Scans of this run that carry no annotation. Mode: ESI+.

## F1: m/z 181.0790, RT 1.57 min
95.9730/7 | 97.9692/100 | 98.9647/13 | 100.9330/10 | 107.0500/8 | 110.0609/18 | 113.9654/11 | 135.0450/18 | 135.0661/18 | 137.0831/32 | 138.0673/62 | 139.0007/15 | 141.9589/31 | 153.0442/40 | 154.0493/40 | 163.0392/49 | 163.0617/73 | 164.0655/8

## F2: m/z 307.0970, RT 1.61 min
139.0396/100 | 140.0439/9 | 151.0401/5 | 163.0393/11 | 169.0492/4 | 181.0502/9 | 223.0585/3 | 230.9178/27

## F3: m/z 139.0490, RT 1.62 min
60.9879/9 | 76.9972/26 | 77.9973/7 | 79.0217/16 | 80.9744/9 | 83.0511/8 | 86.0030/43 | 96.9617/10 | 97.9679/13 | 97.9961/13 | 98.9611/100 | 98.9848/48 | 100.9575/69 | 102.0136/67 | 107.0006/24 | 111.0447/22 | 116.0025/8 | 121.0306/29

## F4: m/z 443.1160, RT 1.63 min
139.0394/91 | 140.0435/10 | 163.0413/7 | 179.0351/9 | 186.1522/11 | 233.0455/27 | 257.0433/18 | 263.0557/7 | 275.0563/61 | 276.0567/13 | 287.0556/100 | 288.0604/14 | 299.0548/59 | 300.0567/7 | 317.0650/27 | 359.9932/7 | 360.9959/7 | 425.0896/31

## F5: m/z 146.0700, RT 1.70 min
62.0184/25 | 71.9307/14 | 79.0198/28 | 89.9402/26 | 91.0541/12 | 96.9605/23 | 103.9563/22 | 105.9550/20 | 105.9804/51 | 112.9555/39 | 114.9865/83 | 115.9837/18 | 116.9108/29 | 118.0656/61 | 119.0497/14 | 123.9925/36 | 134.9208/100 | 135.9278/12

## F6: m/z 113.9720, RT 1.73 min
59.0755/21 | 69.0709/11 | 72.9366/100 | 72.9975/6 | 73.9368/5 | 75.0262/5 | 80.9820/17 | 81.0483/10 | 88.0327/14 | 89.0380/25 | 90.0478/9 | 91.0542/51 | 95.0130/15 | 96.0832/11 | 99.9613/18

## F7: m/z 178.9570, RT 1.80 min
86.0027/6 | 95.9742/10 | 97.9697/100 | 97.9959/9 | 98.9614/15 | 100.9312/8 | 100.9562/5 | 107.0001/22 | 113.9638/9 | 116.0061/20 | 119.0456/5 | 120.9900/7 | 134.9576/15 | 138.0704/5 | 139.0011/45 | 139.0367/5 | 141.9587/30 | 163.0606/7

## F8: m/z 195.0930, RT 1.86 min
71.9510/5 | 72.9377/22 | 105.9156/3 | 110.0735/5 | 113.9420/4 | 113.9640/78 | 114.9472/8 | 114.9673/5 | 115.9373/4 | 118.9253/30 | 133.9501/48 | 134.9567/24 | 135.0448/16 | 136.9314/8 | 138.0671/100 | 139.0716/6 | 140.0465/7 | 155.9780/5

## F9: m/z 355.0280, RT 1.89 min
139.0393/96 | 145.0473/16 | 163.0363/42 | 164.9685/35 | 206.0936/14 | 216.9640/14 | 232.0194/22 | 234.9684/25 | 247.0652/31 | 277.0626/20 | 288.0450/14 | 288.9790/20 | 312.9929/21 | 314.9918/41 | 315.9771/17 | 317.9833/41 | 336.9986/100 | 342.9916/23

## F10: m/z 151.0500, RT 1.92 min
70.9416/4 | 72.9372/34 | 77.0390/8 | 95.0497/12 | 105.0328/7 | 107.0501/9 | 111.9681/5 | 113.9635/66 | 123.0449/100 | 124.0466/11 | 125.0603/7 | 133.0289/63 | 134.0345/7 | 135.0419/7

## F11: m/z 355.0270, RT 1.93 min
103.0744/21 | 139.0390/100 | 145.0445/31 | 163.0419/71 | 179.0803/48 | 210.9674/40 | 216.9816/32 | 218.9941/26 | 219.9850/21 | 261.0126/21 | 278.8674/17 | 297.9975/63 | 299.9973/19 | 312.9875/17 | 313.0885/21 | 314.9532/44 | 316.9998/17 | 317.9738/50

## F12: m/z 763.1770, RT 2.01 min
127.0399/10 | 139.0397/24 | 151.0398/19 | 155.0347/18 | 179.0344/11 | 263.0555/14 | 275.0556/13 | 277.0703/18 | 287.0556/51 | 288.0589/9 | 289.0707/8 | 299.0544/8 | 305.0665/100 | 306.0701/17 | 317.0662/22 | 425.0869/26 | 443.0978/32 | 595.1093/9

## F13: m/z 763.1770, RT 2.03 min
139.0408/24 | 151.0395/22 | 155.0342/20 | 163.0389/13 | 179.0349/11 | 263.0572/14 | 275.0550/17 | 277.0707/18 | 287.0558/50 | 288.0601/10 | 305.0661/100 | 306.0704/19 | 317.0673/21 | 391.0103/9 | 409.0222/29 | 410.0281/9 | 425.0890/35 | 443.0979/31

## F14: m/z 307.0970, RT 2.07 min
139.0397/100 | 140.0430/7 | 151.0379/5 | 163.0406/10 | 169.0492/4 | 181.0505/12 | 230.9170/18 | 289.0733/3

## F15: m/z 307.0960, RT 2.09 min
123.0422/3 | 139.0402/100 | 140.0436/8 | 151.0387/7 | 163.0397/7 | 169.0499/6 | 181.0497/13 | 223.0602/4 | 230.9176/18 | 289.0696/4

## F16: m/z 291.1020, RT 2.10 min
123.0450/44 | 124.0484/4 | 139.0401/100 | 140.0432/9 | 147.0451/16 | 151.0401/3 | 163.0395/3 | 165.0551/22 | 207.0659/14

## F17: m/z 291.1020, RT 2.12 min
123.0451/40 | 124.0488/4 | 139.0401/100 | 140.0440/9 | 147.0451/16 | 151.0407/3 | 163.0400/3 | 165.0557/21 | 207.0658/14

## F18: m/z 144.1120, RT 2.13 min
71.0495/19 | 79.0220/4 | 84.0454/20 | 84.0812/27 | 85.0833/3 | 91.0548/8 | 99.0450/4 | 102.0129/7 | 103.9562/12 | 105.9545/4 | 105.9805/8 | 112.0764/100 | 113.0795/8 | 114.9871/11 | 119.0504/16 | 134.9199/9

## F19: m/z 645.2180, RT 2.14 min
158.0818/7 | 175.1087/100 | 176.1116/9 | 301.0719/7 | 319.0823/20 | 320.0855/4 | 471.0929/19 | 472.0976/6

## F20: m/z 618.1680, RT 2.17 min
139.0385/17 | 151.0409/14 | 153.0173/19 | 163.0398/11 | 195.0883/45 | 301.0717/100 | 302.0727/16 | 319.0815/25 | 321.0590/13 | 340.0379/12 | 392.2193/12 | 417.0458/8 | 430.1696/8 | 471.0942/55 | 472.0966/16 | 578.9952/11 | 581.0692/10 | 599.1274/8

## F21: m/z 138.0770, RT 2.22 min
69.0451/16 | 83.0608/27 | 97.0410/4 | 98.9617/15 | 98.9853/9 | 100.9567/5 | 109.0399/18 | 110.0719/100 | 111.0567/9 | 111.0745/8 | 122.0259/3 | 123.0435/18

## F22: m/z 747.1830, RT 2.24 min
127.0402/19 | 139.0397/40 | 151.0391/29 | 155.0347/18 | 179.0348/16 | 247.0599/21 | 275.0554/31 | 277.0704/16 | 287.0551/68 | 289.0708/81 | 301.0711/18 | 305.0661/100 | 306.0693/17 | 317.0658/23 | 409.0914/25 | 425.0867/33 | 427.1017/20 | 443.0976/40

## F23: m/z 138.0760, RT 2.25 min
69.0439/19 | 80.9748/10 | 83.0608/34 | 86.0043/19 | 96.9633/6 | 97.0412/5 | 97.9696/7 | 97.9969/5 | 98.9625/59 | 98.9838/25 | 100.9583/13 | 109.0395/14 | 110.0718/100 | 111.0572/6 | 111.0711/5 | 120.0455/6 | 121.0289/10 | 123.0441/22

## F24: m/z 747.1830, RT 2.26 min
123.0449/26 | 127.0398/28 | 139.0396/25 | 151.0402/21 | 179.0347/20 | 263.0553/19 | 275.0564/39 | 287.0559/88 | 289.0711/22 | 299.0550/16 | 305.0665/100 | 306.0693/18 | 317.0663/37 | 409.0927/20 | 425.0882/49 | 443.0979/54 | 444.1012/16 | 579.1150/18

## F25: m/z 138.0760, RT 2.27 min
56.9646/6 | 69.0434/24 | 77.0000/11 | 83.0610/33 | 84.0619/6 | 86.0044/19 | 96.9589/10 | 98.9618/82 | 98.9845/53 | 100.9573/17 | 109.0408/16 | 110.0718/100 | 111.0458/14 | 111.0580/6 | 111.0730/7 | 116.0079/14 | 122.0419/6 | 123.0444/19

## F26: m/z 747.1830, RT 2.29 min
123.0448/27 | 127.0398/33 | 139.0399/24 | 151.0395/22 | 179.0341/23 | 263.0553/23 | 273.0769/20 | 275.0558/48 | 287.0562/100 | 288.0587/17 | 299.0559/21 | 305.0659/97 | 317.0656/44 | 409.0924/23 | 425.0872/55 | 443.0979/67 | 444.1010/17 | 579.1146/20

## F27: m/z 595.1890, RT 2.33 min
313.0722/18 | 355.0832/17 | 379.0818/23 | 409.0874/33 | 415.0994/20 | 427.0977/27 | 433.1108/37 | 439.1056/23 | 457.1130/100 | 458.1190/27 | 475.1229/25 | 481.1157/17 | 499.1255/28 | 511.1310/18 | 523.1219/26 | 541.1345/27 | 559.1450/30 | 577.1541/34

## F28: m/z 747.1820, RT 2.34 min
123.0469/15 | 127.0389/16 | 139.0401/31 | 147.0457/38 | 179.0363/17 | 263.0558/16 | 275.0556/38 | 287.0534/36 | 289.0702/100 | 290.0771/19 | 301.0709/44 | 305.0651/59 | 317.0627/28 | 409.0946/24 | 425.0900/49 | 427.1042/21 | 443.0974/32 | 579.1154/20

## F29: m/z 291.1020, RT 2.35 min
123.0448/44 | 124.0484/4 | 139.0399/100 | 140.0432/8 | 147.0454/17 | 151.0402/3 | 165.0552/23 | 169.0504/3 | 207.0659/16

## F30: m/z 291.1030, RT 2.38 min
123.0450/44 | 124.0483/4 | 139.0401/100 | 139.0750/5 | 140.0431/8 | 147.0452/16 | 151.0397/3 | 165.0557/21 | 207.0660/14

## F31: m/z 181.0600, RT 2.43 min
56.9421/3 | 95.9766/6 | 97.9691/100 | 98.9618/11 | 100.9317/10 | 100.9573/4 | 113.9630/10 | 135.0451/6 | 139.0021/4 | 139.0376/9 | 141.9586/34 | 141.9691/8 | 142.9606/3 | 145.0294/4 | 163.0389/30 | 164.0435/9 | 165.0188/5 | 181.0566/26

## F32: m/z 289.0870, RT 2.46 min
123.0453/20 | 139.0398/100 | 140.0439/8 | 147.0449/7 | 151.0394/7 | 163.0397/11 | 165.0560/9 | 179.0712/4 | 205.0509/9 | 207.0650/6 | 271.0604/3

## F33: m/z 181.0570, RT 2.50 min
56.9424/5 | 95.9749/5 | 97.9693/100 | 98.9621/16 | 98.9728/6 | 100.9327/10 | 100.9574/5 | 113.9661/6 | 135.0468/3 | 139.0011/10 | 141.9591/41 | 142.9603/3 | 163.0409/7 | 165.0175/14

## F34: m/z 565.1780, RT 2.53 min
379.0811/25 | 391.0815/18 | 409.0923/68 | 410.0949/17 | 427.1028/100 | 428.1061/26 | 445.1101/15 | 457.1100/14 | 475.1154/14 | 481.1133/35 | 493.1134/14 | 499.1237/34 | 511.1240/69 | 512.1276/21 | 529.1345/54 | 530.1373/16 | 547.1449/36 | 548.1492/12

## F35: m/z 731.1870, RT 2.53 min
123.0447/39 | 127.0397/48 | 139.0394/30 | 151.0393/17 | 163.0395/20 | 247.0601/41 | 271.0597/34 | 273.0764/18 | 275.0555/39 | 287.0548/31 | 289.0708/100 | 290.0743/14 | 301.0712/44 | 409.0918/98 | 410.0946/24 | 427.1024/37 | 443.0981/15 | 579.1133/19

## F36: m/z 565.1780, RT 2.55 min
325.0730/12 | 379.0807/28 | 391.0813/17 | 409.0922/74 | 410.0948/13 | 427.1031/100 | 428.1042/23 | 445.1114/12 | 457.1141/15 | 475.1167/18 | 481.1133/35 | 493.1151/17 | 499.1233/35 | 511.1240/73 | 512.1287/22 | 529.1341/53 | 530.1388/14 | 547.1450/39

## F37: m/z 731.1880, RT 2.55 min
123.0444/25 | 127.0393/32 | 139.0395/33 | 151.0396/14 | 163.0394/18 | 247.0612/28 | 259.0644/13 | 271.0605/24 | 273.0762/19 | 275.0552/30 | 287.0545/30 | 289.0706/100 | 290.0753/20 | 301.0693/34 | 409.0923/63 | 410.0925/20 | 427.1037/31 | 579.1086/17

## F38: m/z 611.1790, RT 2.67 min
139.0398/17 | 145.0518/7 | 153.0173/10 | 287.0563/4 | 303.0504/100 | 304.0517/15 | 304.0632/6 | 305.0555/6 | 313.0706/6 | 319.0471/8 | 323.0558/4 | 425.0901/6 | 431.1021/5 | 433.1124/12 | 443.0902/7 | 473.0864/5 | 513.0692/5 | 595.1650/7

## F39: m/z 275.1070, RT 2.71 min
107.0499/23 | 139.0399/100 | 140.0434/9 | 149.0604/29 | 150.0645/3 | 169.0501/4 | 191.0712/17

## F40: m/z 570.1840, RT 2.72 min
153.0192/3 | 205.0498/11 | 250.1081/100 | 251.1102/15 | 262.1073/50 | 263.1094/9 | 297.0764/4 | 400.1378/22 | 401.1390/5

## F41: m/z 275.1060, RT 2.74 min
107.0496/23 | 125.0238/17 | 139.0399/100 | 140.0427/8 | 149.0613/25 | 152.9035/3 | 163.0399/4 | 169.0506/4 | 191.0703/15 | 193.9290/5 | 195.9357/5

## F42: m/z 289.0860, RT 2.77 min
123.0437/5 | 137.0236/6 | 139.0397/100 | 140.0436/9 | 151.0400/7 | 163.0396/18 | 165.0538/4 | 179.0697/5 | 205.0507/20 | 247.0594/4 | 261.0393/3 | 271.0603/4

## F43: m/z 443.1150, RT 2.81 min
123.0448/100 | 124.0479/9 | 125.0246/7 | 139.0402/64 | 151.0387/17 | 153.0182/48 | 186.1486/27 | 214.1442/9 | 250.1078/12 | 262.1012/11 | 273.0795/11 | 287.0682/7 | 291.0917/11 | 314.1974/7 | 359.9744/6 | 360.9944/15 | 384.1555/12 | 405.0778/11

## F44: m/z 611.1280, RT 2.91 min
139.0389/100 | 140.0415/9 | 151.0414/6 | 153.0187/54 | 154.0197/4 | 163.0393/5 | 179.0328/10 | 205.0487/5 | 284.9516/3 | 289.0701/80 | 290.0777/9 | 291.0501/26 | 303.0487/33 | 404.0019/6 | 441.0867/5 | 442.0850/4 | 496.0035/3 | 574.0202/4

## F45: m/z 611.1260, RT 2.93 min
139.0399/100 | 140.0439/7 | 151.0400/4 | 153.0182/57 | 154.0220/8 | 179.0336/6 | 181.0500/4 | 205.0490/3 | 284.9547/4 | 289.0710/71 | 290.0748/17 | 291.0473/26 | 292.0564/5 | 303.0493/52 | 304.0535/9 | 404.0032/6 | 441.0797/7 | 496.0080/9

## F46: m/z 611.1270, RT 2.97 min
129.0551/10 | 139.0407/85 | 140.0439/9 | 151.0402/7 | 153.0189/48 | 154.0208/9 | 179.0344/5 | 205.0518/6 | 284.9491/6 | 287.0533/9 | 289.0709/68 | 290.0709/16 | 291.0470/18 | 291.0609/8 | 303.0488/100 | 304.0545/21 | 443.0995/7 | 496.0082/14

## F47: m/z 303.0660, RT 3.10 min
137.0281/37 | 139.0399/100 | 151.0411/49 | 153.0181/40 | 229.0521/33 | 246.0867/48 | 257.0394/50

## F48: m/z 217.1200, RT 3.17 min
83.0495/9 | 89.0607/5 | 101.0608/10 | 111.0449/53 | 112.0489/4 | 127.0763/5 | 129.0551/3 | 155.0709/100 | 156.0740/10 | 173.0817/64 | 174.0852/8 | 199.0959/7

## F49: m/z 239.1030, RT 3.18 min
128.9509/22 | 153.9087/17 | 158.9499/21 | 162.9751/27 | 163.0639/22 | 163.0742/100 | 177.0863/18 | 197.9001/48 | 197.9303/29 | 199.0541/21 | 213.0526/49

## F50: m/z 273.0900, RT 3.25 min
107.0489/16 | 123.0455/100 | 124.0475/7 | 135.0458/14 | 139.0395/45 | 147.0439/20 | 149.0612/12 | 149.9464/8 | 150.9515/14 | 152.9034/6 | 153.0181/24 | 163.0397/24 | 165.9394/18 | 179.9376/13 | 189.0554/7 | 191.0696/8 | 193.9296/12 | 195.9368/28

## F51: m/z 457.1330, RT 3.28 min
123.0443/33 | 139.0387/100 | 140.0446/4 | 151.0411/10 | 153.0203/15 | 163.0390/4 | 167.0334/15 | 181.0478/4 | 273.0737/5 | 289.0417/4 | 289.0717/8 | 309.0740/5 | 339.0832/7 | 405.0949/3

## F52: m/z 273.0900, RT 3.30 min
123.0452/100 | 135.0445/13 | 139.0386/11 | 146.9885/15 | 147.0421/16 | 150.9494/14 | 152.9028/32 | 153.0201/34 | 163.0395/32 | 165.9375/20 | 175.9193/36 | 179.9354/15 | 193.9069/17 | 193.9300/83 | 195.9349/37 | 195.9478/16 | 197.1164/30 | 245.0811/12

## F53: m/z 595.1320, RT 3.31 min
123.0453/20 | 139.0394/100 | 140.0437/9 | 147.0453/3 | 153.0186/73 | 154.0198/4 | 163.0376/7 | 273.0760/86 | 274.0789/11 | 275.0546/6 | 287.0544/27 | 288.0579/7 | 289.0631/4 | 291.0502/28 | 291.0943/5 | 292.0501/5 | 313.0772/5 | 315.0442/4

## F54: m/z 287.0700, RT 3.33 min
139.0394/100 | 140.0414/7 | 147.0435/5 | 151.0397/6 | 153.0199/7 | 162.0310/5 | 163.0400/22 | 179.0688/4 | 202.9994/4 | 205.0496/18 | 206.9381/4 | 271.0598/7

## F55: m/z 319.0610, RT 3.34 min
123.0437/96 | 124.9906/34 | 138.0301/87 | 139.0401/65 | 153.0174/86 | 163.0394/42 | 163.0705/100 | 163.9896/35 | 167.0408/46 | 171.0240/44 | 195.9792/38 | 217.0511/71 | 239.0362/41 | 264.0429/38 | 274.0319/36 | 275.0526/35 | 280.0433/61 | 291.0690/35

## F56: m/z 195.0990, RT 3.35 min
71.9539/3 | 72.9372/30 | 107.0861/6 | 110.0736/6 | 111.9698/4 | 113.9645/100 | 114.9496/7 | 114.9662/4 | 115.9652/4 | 133.1010/7 | 135.0463/14 | 135.1189/12 | 138.0672/98 | 139.0686/9 | 155.9745/4 | 161.0963/5 | 179.1089/20 | 180.1115/4

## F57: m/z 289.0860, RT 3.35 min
123.0455/14 | 139.0393/100 | 140.0411/11 | 151.0367/9 | 151.1121/6 | 163.0393/16 | 165.0558/5 | 165.9146/8 | 201.0824/8 | 205.0479/17 | 206.0569/5 | 206.9343/11 | 206.9703/5 | 249.0513/6 | 250.8809/9 | 251.0478/7 | 261.0375/4 | 271.0602/7

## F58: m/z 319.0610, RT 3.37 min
60.0707/23 | 109.0302/29 | 123.0459/28 | 151.0429/39 | 153.0180/75 | 160.9771/25 | 162.9917/23 | 163.0428/23 | 163.0723/100 | 193.0533/20 | 199.9278/24 | 217.0519/33 | 239.0019/36 | 242.9938/24 | 248.9876/21 | 259.0691/26 | 281.0485/29 | 293.7458/20

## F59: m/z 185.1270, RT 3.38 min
74.0994/20 | 81.0365/15 | 83.0862/29 | 85.0620/15 | 88.0239/100 | 97.9697/54 | 98.0108/19 | 98.9650/49 | 99.9691/48 | 100.9665/17 | 101.9607/30 | 102.9260/27 | 102.9547/28 | 141.9604/23 | 145.0329/22 | 145.9914/15 | 147.0481/16 | 161.0581/14

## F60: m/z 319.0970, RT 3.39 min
119.0487/3 | 123.0455/13 | 139.0435/6 | 147.0434/17 | 147.0535/4 | 148.0471/3 | 163.0719/3 | 165.0542/17 | 167.0345/100 | 168.0396/9 | 197.0451/4

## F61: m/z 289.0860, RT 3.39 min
111.0098/4 | 123.0443/4 | 139.0398/100 | 140.0430/7 | 151.0389/11 | 163.0395/20 | 165.0599/3 | 165.0890/4 | 179.0691/10 | 205.0506/25 | 206.0510/4 | 206.9408/4 | 229.0490/4 | 247.0609/8 | 249.0470/3 | 271.0617/4

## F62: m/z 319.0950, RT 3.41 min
119.0498/12 | 123.0437/15 | 139.0430/9 | 145.0383/10 | 147.0442/42 | 153.0166/18 | 161.0620/8 | 163.0394/10 | 165.0179/12 | 165.0540/36 | 167.0346/100 | 168.0381/9 | 189.0596/8 | 209.9807/8 | 238.0175/8 | 274.0457/8 | 279.0302/9 | 303.1406/8

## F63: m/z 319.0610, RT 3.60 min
123.0430/20 | 124.0500/5 | 137.0614/10 | 147.0433/13 | 151.0434/9 | 163.0747/11 | 163.0863/5 | 165.0547/22 | 167.0338/100 | 168.0391/10 | 179.0381/13 | 200.0260/5 | 234.0602/5 | 235.0785/5 | 250.0738/12 | 259.0786/24 | 285.1123/7 | 292.1010/5

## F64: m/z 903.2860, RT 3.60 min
85.0286/6 | 129.0553/9 | 147.0446/61 | 147.0666/5 | 148.0479/8 | 165.0547/3 | 291.0837/16 | 293.1016/7 | 303.0511/16 | 309.0976/100 | 310.0991/12 | 310.1144/5 | 449.1076/48 | 450.1117/14 | 455.1543/17

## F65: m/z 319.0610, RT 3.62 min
147.0849/52 | 149.0580/46 | 151.0426/34 | 159.0851/33 | 163.0388/76 | 163.0763/66 | 167.0337/83 | 175.0805/56 | 179.0310/73 | 180.9126/36 | 190.9651/38 | 220.2022/48 | 233.0477/49 | 233.0744/49 | 233.1232/35 | 244.1424/33 | 259.0868/100 | 291.1062/89

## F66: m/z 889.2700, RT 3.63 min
85.0287/5 | 129.0570/8 | 147.0449/73 | 147.0673/5 | 148.0482/10 | 165.0561/4 | 261.0774/4 | 279.0867/9 | 291.0879/13 | 293.0995/6 | 303.0499/54 | 304.0531/10 | 309.0968/100 | 310.1001/22 | 311.0980/4 | 441.1397/10 | 449.1069/4 | 455.1537/5

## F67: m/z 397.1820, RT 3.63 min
137.0605/100 | 213.0924/19 | 225.0860/24 | 243.1043/30 | 247.0971/22 | 273.1055/73 | 273.1205/57 | 274.1193/39 | 308.1024/15 | 335.1264/14 | 339.1352/27 | 350.1467/14 | 351.1283/49 | 352.1251/14 | 354.1439/70 | 379.1540/21 | 380.1582/14 | 383.1532/52

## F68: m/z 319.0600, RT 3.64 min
151.0356/94 | 151.0769/39 | 162.0340/36 | 163.0515/48 | 163.0742/33 | 165.0140/37 | 167.0735/100 | 206.9382/37 | 250.0783/61 | 253.2919/35 | 259.0795/83 | 260.0826/33 | 261.8347/35 | 272.1205/34 | 280.8227/33 | 285.0972/42 | 291.0931/39 | 310.8966/33

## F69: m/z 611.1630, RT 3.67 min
147.0449/100 | 148.0480/10 | 165.0555/8 | 291.0858/13 | 303.0502/27 | 304.0557/5 | 309.0978/11

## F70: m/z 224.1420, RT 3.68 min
79.0547/7 | 93.0706/32 | 97.9690/17 | 101.9510/9 | 119.0487/6 | 121.0660/34 | 122.0692/5 | 141.9607/7 | 163.0744/3 | 165.0555/100 | 166.0582/12

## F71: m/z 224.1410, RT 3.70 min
60.0804/4 | 79.0547/11 | 91.0562/4 | 93.0704/33 | 97.9699/17 | 101.9501/12 | 119.0520/5 | 121.0656/34 | 137.0588/4 | 137.9640/3 | 141.9598/10 | 165.0555/100 | 166.0594/12 | 182.9675/4

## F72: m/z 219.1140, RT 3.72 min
118.9214/14 | 119.0510/13 | 119.0861/12 | 131.0869/16 | 133.1009/10 | 134.9572/23 | 135.1171/27 | 136.9311/100 | 141.0700/10 | 159.0822/19 | 174.0684/28 | 175.0748/12 | 178.1240/22 | 189.0904/85 | 190.0955/20 | 191.1071/13 | 201.0914/38 | 203.1772/16

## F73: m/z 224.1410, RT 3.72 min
60.0825/3 | 79.0548/5 | 93.0709/29 | 97.9690/11 | 100.9320/4 | 101.9511/9 | 119.0490/4 | 121.0660/27 | 122.0687/3 | 138.9716/4 | 141.9362/3 | 141.9583/7 | 165.0553/100 | 166.0587/9

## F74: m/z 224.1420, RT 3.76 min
60.0798/4 | 79.0543/7 | 93.0698/27 | 97.9696/16 | 99.9694/3 | 101.9503/10 | 119.0487/5 | 121.0653/29 | 122.0698/3 | 137.9641/4 | 141.9599/11 | 163.0732/3 | 165.0552/100 | 166.0588/9 | 182.9627/4

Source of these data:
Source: Camellia sinensis
Material: green tea
Dataset: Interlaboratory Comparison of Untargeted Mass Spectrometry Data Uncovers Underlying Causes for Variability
